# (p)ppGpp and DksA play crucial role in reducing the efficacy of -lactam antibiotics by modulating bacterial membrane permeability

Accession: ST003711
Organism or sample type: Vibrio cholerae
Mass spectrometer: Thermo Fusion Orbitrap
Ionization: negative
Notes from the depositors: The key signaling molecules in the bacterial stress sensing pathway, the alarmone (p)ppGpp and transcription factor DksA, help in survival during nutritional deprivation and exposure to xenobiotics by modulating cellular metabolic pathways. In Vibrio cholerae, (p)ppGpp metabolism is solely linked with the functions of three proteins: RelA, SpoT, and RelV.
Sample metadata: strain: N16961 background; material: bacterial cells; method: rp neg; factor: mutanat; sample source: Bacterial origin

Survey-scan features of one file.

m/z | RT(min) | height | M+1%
68.9955 | 7.61 | 5.7e3 | -
208.9843 | 7.61 | 4.6e3 | -
339.8780 | 7.61 | 2.8e3 | -
229.1558 | 7.64 | 2.2e4 | -
200.9978 | 7.64 | 7.2e3 | -
117.9189 | 7.64 | 3.5e3 | -
111.0086 | 7.64 | 3.4e3 | -
130.9835 | 7.67 | 1.9e4 | -
143.0712 | 7.67 | 1.4e4 | -
599.8713 | 7.67 | 1.0e4 | -
199.0976 | 7.67 | 6.4e3 | -
349.9123 | 7.67 | 5.9e3 | -
461.8813 | 7.67 | 4.2e3 | -
233.8612 | 7.67 | 4.2e3 | -
90.9527 | 7.67 | 3.1e3 | -
228.9941 | 7.70 | 1.3e4 | -
90.9953 | 7.70 | 1.0e4 | -
222.9836 | 7.70 | 5.1e3 | -
182.9886 | 7.73 | 3.2e4 | -
508.8766 | 7.73 | 7.5e3 | -
264.9916 | 7.73 | 5.4e3 | -
164.0352 | 7.73 | 4.8e3 | -
239.9876 | 7.73 | 4.4e3 | -
233.0018 | 7.76 | 6.7e3 | -
245.9844 | 7.76 | 6.7e3 | -
151.0399 | 7.76 | 5.2e3 | -
234.9119 | 7.76 | 5.0e3 | -
667.8586 | 7.76 | 4.8e3 | -
297.0169 | 7.76 | 4.6e3 | -
464.8789 | 7.76 | 3.4e3 | -
195.0639 | 7.78 | 2.2e4 | -
219.0306 | 7.78 | 1.4e4 | -
188.9980 | 7.78 | 1.2e4 | -
163.0400 | 7.78 | 1.1e4 | -
214.9534 | 7.78 | 8.0e3 | -
554.8909 | 7.78 | 7.7e3 | -
178.9937 | 7.78 | 4.8e3 | -
248.9220 | 7.78 | 4.6e3 | -
138.0195 | 7.81 | 3.3e4 | -
327.9213 | 7.81 | 2.3e4 | -
